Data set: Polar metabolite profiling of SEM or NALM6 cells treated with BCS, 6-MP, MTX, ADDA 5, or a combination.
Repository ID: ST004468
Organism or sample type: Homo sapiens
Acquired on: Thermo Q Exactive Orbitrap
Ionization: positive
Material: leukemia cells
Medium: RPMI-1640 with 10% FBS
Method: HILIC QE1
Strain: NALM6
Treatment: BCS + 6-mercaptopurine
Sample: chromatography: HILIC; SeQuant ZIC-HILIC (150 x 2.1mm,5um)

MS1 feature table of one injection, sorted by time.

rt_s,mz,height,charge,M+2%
458,113.034,4.5e5,-,-
458,433.108,4.1e5,-,-
458,234.060,4.0e5,-,-
458,666.121,3.3e5,-,-
458,279.090,2.8e5,-,-
458,391.098,2.8e5,-,-
458,407.129,2.6e5,-,-
458,362.083,2.3e5,-,-
458,273.119,2.2e5,-,-
458,353.118,2.2e5,-,-
458,417.113,2.2e5,-,-
458,396.113,2.1e5,-,-
458,156.048,1.8e5,-,-
458,445.977,1.7e5,-,-
458,581.993,1.4e5,-,-
458,389.020,1.4e5,-,-
458,255.060,1.3e5,-,-
458,286.055,1.2e5,-,-
458,288.070,1.1e5,-,-
458,135.101,1.0e5,-,-
460,189.196,4.2e5,-,-
460,374.130,2.7e5,-,-
460,686.097,2.4e5,-,-
460,386.162,1.7e5,-,-
460,413.021,1.6e5,-,-
460,178.122,1.5e5,-,-
460,73.790,1.4e5,-,-
460,445.108,1.3e5,-,-
461,519.259,1.5e5,-,-
461,451.119,1.2e5,-,-
461,139.086,1.1e5,-,-
461,548.228,9.9e4,-,-
463,276.090,5.6e5,-,-
463,419.081,3.2e5,-,-
463,130.043,2.3e5,-,-
463,379.087,1.7e5,-,-
463,461.358,1.7e5,-,-
463,411.049,1.6e5,-,-
463,180.076,1.2e5,-,-
463,138.091,1.0e5,-,-
464,157.060,6.6e5,-,-
464,355.067,2.1e5,-,-
464,278.121,9.4e4,-,-
466,194.117,1.5e5,-,-
466,196.006,1.4e5,-,-
466,707.012,1.3e5,-,-
466,216.098,1.3e5,-,-
466,228.232,9.8e4,-,-
468,147.070,9.1e5,-,-
468,130.044,4.7e5,-,-
468,337.135,3.1e5,-,-
468,117.102,1.7e5,-,-
468,150.055,1.5e5,-,-
468,147.056,1.3e5,-,-
468,410.374,9.8e4,-,-
468,126.066,9.1e4,-,-
469,201.050,5.8e5,-,-
469,147.068,5.1e5,-,-
469,147.081,5.0e5,-,-
469,130.054,4.8e5,-,-
469,314.134,4.4e5,-,-
469,207.097,3.8e5,-,-
469,113.107,3.5e5,-,-
469,254.107,3.0e5,-,-
469,438.220,2.7e5,-,-
469,437.092,2.4e5,-,-
469,412.098,2.3e5,-,-
469,205.191,2.3e5,-,-
469,370.167,2.0e5,-,-
469,582.989,2.0e5,-,-
469,251.185,1.5e5,-,-
469,184.181,1.2e5,-,-
469,200.184,1.1e5,-,-
469,237.163,1.1e5,-,-
469,254.121,1.1e5,-,-
469,312.126,1.1e5,-,-
469,163.071,1.1e5,-,-
469,119.045,1.1e5,-,-
469,102.074,1.1e5,-,-
469,214.180,9.5e4,-,-
469,452.246,9.4e4,-,-
469,285.119,9.1e4,-,-
471,111.091,7.0e5,-,-
471,132.054,6.9e5,-,-
471,130.045,6.1e5,-,-
471,706.009,4.7e5,-,-
471,219.061,3.6e5,-,-
471,151.047,3.5e5,-,-
471,183.040,3.1e5,-,-
471,169.986,2.5e5,-,-
471,239.148,1.6e5,-,-
471,461.206,1.5e5,-,-
471,131.056,1.5e5,-,-
471,215.102,1.5e5,-,-
471,319.076,1.4e5,-,-
471,202.180,1.4e5,-,-
471,282.132,1.3e5,-,-
471,102.091,1.2e5,-,-
471,261.071,1.2e5,-,-
471,147.060,1.1e5,-,-
471,352.320,1.1e5,-,-
471,378.169,1.1e5,-,-
471,283.078,1.1e5,-,-
471,157.133,1.1e5,-,-
471,420.318,9.0e4,-,-
471,350.156,8.2e4,-,-
476,196.119,2.1e5,-,-
476,147.091,1.6e5,-,-
477,251.036,9.6e5,-,-
477,110.027,8.9e5,-,-
477,148.004,7.1e5,-,-
477,124.082,5.9e5,-,-
477,131.047,5.3e5,-,-
477,167.048,4.3e5,-,-
477,100.112,3.9e5,-,-
477,398.032,3.4e5,-,-
477,108.011,3.1e5,-,-
477,523.047,2.5e5,-,-
477,127.021,2.1e5,-,-
477,773.075,1.9e5,-,-
477,143.056,1.6e5,-,-
477,136.112,1.5e5,-,-
477,167.092,1.2e5,-,-
479,243.097,5.2e5,-,-
479,147.084,4.3e5,-,-
479,296.051,3.3e5,-,-
479,147.066,3.1e5,-,-
479,473.119,3.0e5,-,-
479,130.056,3.0e5,-,-
479,348.139,2.8e5,-,-
479,158.096,2.1e5,-,-
479,143.048,2.0e5,-,-
479,233.113,1.9e5,-,-
479,274.055,1.7e5,-,-
479,248.095,1.7e5,-,-
479,179.063,1.5e5,-,-
479,130.060,1.4e5,-,-
479,136.021,1.4e5,-,-
479,273.018,1.1e5,-,-
481,85.039,9.2e5,-,-
481,123.079,5.7e5,-,-
481,111.066,5.0e5,-,-
481,166.108,2.5e5,-,-
482,361.182,4.1e5,-,-
482,146.980,3.3e5,-,-
482,377.029,2.2e5,-,-
482,246.060,2.0e5,-,-
482,424.108,2.0e5,-,-
482,301.114,1.8e5,-,-
482,385.135,1.6e5,-,-
482,486.071,1.6e5,-,-
482,406.097,1.5e5,-,-
482,151.086,1.4e5,-,-
482,199.071,1.4e5,-,-
482,348.103,1.4e5,-,-
482,340.113,1.3e5,-,-
484,378.083,8.8e5,-,-
484,360.060,6.6e5,-,-
484,463.119,4.6e5,-,-
484,332.097,2.1e5,-,-
484,351.103,2.0e5,-,-
484,377.087,1.9e5,-,-
484,147.125,1.8e5,-,-
484,457.054,1.6e5,-,-
484,417.113,1.3e5,-,-
484,451.119,1.3e5,-,-
484,456.058,1.2e5,-,-
484,446.104,1.2e5,-,-
484,403.118,1.1e5,-,-
485,141.018,8.4e5,-,-
485,363.114,6.6e5,-,-
485,382.042,4.9e5,-,-
485,537.041,4.3e5,-,-
485,394.145,3.9e5,-,-
485,192.086,3.4e5,-,-
485,279.090,2.1e5,-,-
485,224.076,2.0e5,-,-
485,626.978,2.0e5,-,-
485,344.097,2.0e5,-,-
485,230.027,1.9e5,-,-
485,288.071,1.9e5,-,-
485,347.108,1.6e5,-,-
485,181.990,1.5e5,-,-
485,389.118,1.5e5,-,-
485,495.090,1.4e5,-,-
485,431.093,1.4e5,-,-
485,375.103,1.3e5,-,-
485,379.134,1.2e5,-,-
485,243.061,1.2e5,-,-
485,179.027,1.0e5,-,-
487,336.090,9.7e5,-,-
487,291.082,9.3e5,-,-
487,166.071,9.2e5,-,-
487,215.066,8.8e5,-,-
487,276.071,8.5e5,-,-
487,334.124,8.0e5,-,-
487,364.124,7.9e5,-,-
487,351.043,7.7e5,-,-
487,344.072,7.5e5,-,-
487,373.037,7.5e5,-,-
487,351.055,7.0e5,-,-
487,272.087,7.0e5,-,-
487,296.097,6.8e5,-,-
487,303.082,6.7e5,-,-
487,220.081,6.7e5,-,-
487,292.113,6.3e5,-,-
487,381.113,6.1e5,-,-
487,248.076,6.0e5,-,-
487,259.092,6.0e5,-,-
487,227.066,6.0e5,-,-
487,194.066,5.7e5,-,-
487,266.087,5.4e5,-,-
487,265.102,5.0e5,-,-
487,238.092,4.9e5,-,-
487,144.982,4.6e5,-,-
487,295.113,4.4e5,-,-
487,95.013,4.2e5,-,-
487,197.055,4.1e5,-,-
487,206.066,4.1e5,-,-
487,190.071,4.0e5,-,-
487,267.060,3.7e5,-,-
487,155.045,3.6e5,-,-
487,129.018,3.6e5,-,-
487,318.080,3.6e5,-,-
487,399.012,3.6e5,-,-
487,264.071,3.5e5,-,-
487,138.066,3.5e5,-,-
487,199.021,3.5e5,-,-
487,394.078,3.4e5,-,-
487,88.039,3.3e5,-,-
487,311.050,3.3e5,-,-
487,188.055,3.1e5,-,-
487,232.042,3.0e5,-,-
487,210.060,3.0e5,-,-
487,323.108,3.0e5,-,-
487,405.113,2.9e5,-,-
487,337.030,2.9e5,-,-
487,221.076,2.8e5,-,-
487,308.097,2.8e5,-,-
487,324.092,2.7e5,-,-
487,164.055,2.6e5,-,-
487,365.105,2.5e5,-,-
487,421.107,2.5e5,-,-
487,262.103,2.5e5,-,-
487,346.113,2.5e5,-,-
487,163.050,2.4e5,-,-
487,233.065,2.4e5,-,-
487,319.063,2.3e5,-,-
487,113.023,2.3e5,-,-
487,366.054,2.3e5,-,-
487,214.082,2.3e5,-,-
487,377.118,2.3e5,-,-
487,403.097,2.1e5,-,-
487,370.097,2.1e5,-,-
487,350.119,2.0e5,-,-
487,209.055,2.0e5,-,-
487,200.055,1.9e5,-,-
487,74.023,1.9e5,-,-
487,360.139,1.9e5,-,-
487,312.092,1.9e5,-,-
487,483.108,1.9e5,-,-
487,389.011,1.9e5,-,-
487,143.045,1.8e5,-,-
487,430.091,1.8e5,-,-
487,160.060,1.8e5,-,-
487,208.081,1.8e5,-,-
487,334.075,1.8e5,-,-
487,299.087,1.8e5,-,-
487,235.092,1.7e5,-,-
487,402.114,1.7e5,-,-
487,395.129,1.7e5,-,-
487,322.113,1.7e5,-,-
487,276.998,1.7e5,-,-
487,331.076,1.6e5,-,-
487,216.050,1.6e5,-,-
487,345.042,1.6e5,-,-
487,152.016,1.6e5,-,-
487,386.092,1.5e5,-,-
487,348.092,1.5e5,-,-
487,244.081,1.5e5,-,-
487,170.044,1.5e5,-,-
487,349.087,1.5e5,-,-
487,346.124,1.4e5,-,-
487,202.082,1.4e5,-,-
487,391.048,1.4e5,-,-
487,124.039,1.4e5,-,-
487,388.134,1.3e5,-,-
487,237.006,1.3e5,-,-
487,410.129,1.2e5,-,-
487,269.076,1.1e5,-,-
487,391.017,9.9e4,-,-
489,361.085,5.2e5,-,-
489,178.071,5.0e5,-,-
489,158.045,3.6e5,-,-
489,386.118,3.4e5,-,-
489,316.064,3.1e5,-,-
489,176.055,2.7e5,-,-
489,493.110,2.5e5,-,-
489,359.108,2.3e5,-,-
489,287.087,2.1e5,-,-
489,447.105,1.9e5,-,-
489,169.061,1.8e5,-,-
489,384.076,1.8e5,-,-
489,366.102,1.6e5,-,-
489,432.124,1.5e5,-,-
489,352.087,1.5e5,-,-
489,353.071,1.3e5,-,-
489,223.071,1.3e5,-,-
489,313.011,1.2e5,-,-
490,196.081,1.3e5,-,-
492,272.076,1.7e5,-,-
492,167.093,1.4e5,-,-
492,128.070,1.1e5,-,-
493,339.103,7.6e5,-,-
493,393.102,3.4e5,-,-
493,285.069,2.6e5,-,-
493,203.113,1.7e5,-,-
495,530.037,9.7e5,-,-
495,148.052,9.4e5,-,-
495,158.154,9.3e5,-,-
495,252.107,8.0e5,-,-
495,508.110,6.6e5,-,-
495,104.070,6.4e5,-,-
495,246.108,5.8e5,-,-
495,148.011,4.9e5,-,-
495,498.108,4.7e5,-,-
495,232.092,4.4e5,-,-
495,404.129,4.0e5,-,-
495,156.042,3.6e5,-,-
495,231.061,3.5e5,-,-
495,86.060,3.1e5,-,-
495,249.071,2.9e5,-,-
495,375.050,2.3e5,-,-
495,355.067,2.2e5,-,-
495,547.150,2.0e5,-,-
495,166.108,1.7e5,-,-
495,190.049,1.6e5,-,-
495,106.086,1.5e5,-,-
495,130.009,1.4e5,-,-
497,149.057,9.0e5,-,-
497,136.064,8.8e5,-,-
497,131.034,5.3e5,-,-
497,206.055,5.1e5,-,-
497,85.028,3.0e5,-,-
497,203.062,1.3e5,-,-
497,130.089,1.2e5,-,-
498,351.032,2.0e5,-,-
498,124.096,1.6e5,-,-
498,124.051,1.3e5,-,-
500,148.065,9.7e5,-,-
500,91.723,1.2e5,-,-
501,148.068,4.4e5,-,-
501,148.050,2.6e5,-,-
501,148.073,1.5e5,-,-
503,391.097,4.9e5,-,-
503,238.044,4.8e5,-,-
503,184.064,2.0e5,-,-
503,311.108,1.2e5,-,-
505,110.057,5.9e5,-,-
505,305.097,4.3e5,-,-
505,358.124,4.1e5,-,-
505,150.076,3.8e5,-,-
505,248.123,3.5e5,-,-
505,334.089,3.5e5,-,-
505,198.051,3.4e5,-,-
505,148.013,3.1e5,-,-
505,181.060,3.0e5,-,-
505,229.129,2.8e5,-,-
505,148.109,2.8e5,-,-
505,340.087,2.7e5,-,-
505,361.123,2.5e5,-,-
505,314.097,1.5e5,-,-
505,426.124,1.5e5,-,-
505,194.117,1.4e5,-,-
505,146.165,1.4e5,-,-
505,390.102,1.4e5,-,-
505,424.108,1.2e5,-,-
505,186.052,1.2e5,-,-
505,429.125,1.1e5,-,-
505,274.091,9.6e4,-,-
506,220.081,9.5e5,-,-
506,262.050,3.4e5,-,-
506,157.097,2.9e5,-,-
506,345.105,2.5e5,-,-
506,444.379,2.1e5,-,-
506,351.043,2.1e5,-,-
506,334.076,2.0e5,-,-
506,115.123,1.3e5,-,-
506,553.998,1.1e5,-,-
506,138.091,1.0e5,-,-
506,269.113,8.4e4,-,-
508,244.081,1.6e5,-,-
508,211.071,1.4e5,-,-
508,136.021,1.3e5,-,-
508,236.124,1.3e5,-,-
508,147.091,1.2e5,-,-
508,350.156,1.2e5,-,-
508,170.081,1.1e5,-,-
509,268.129,1.1e5,-,-
509,167.154,1.1e5,-,-
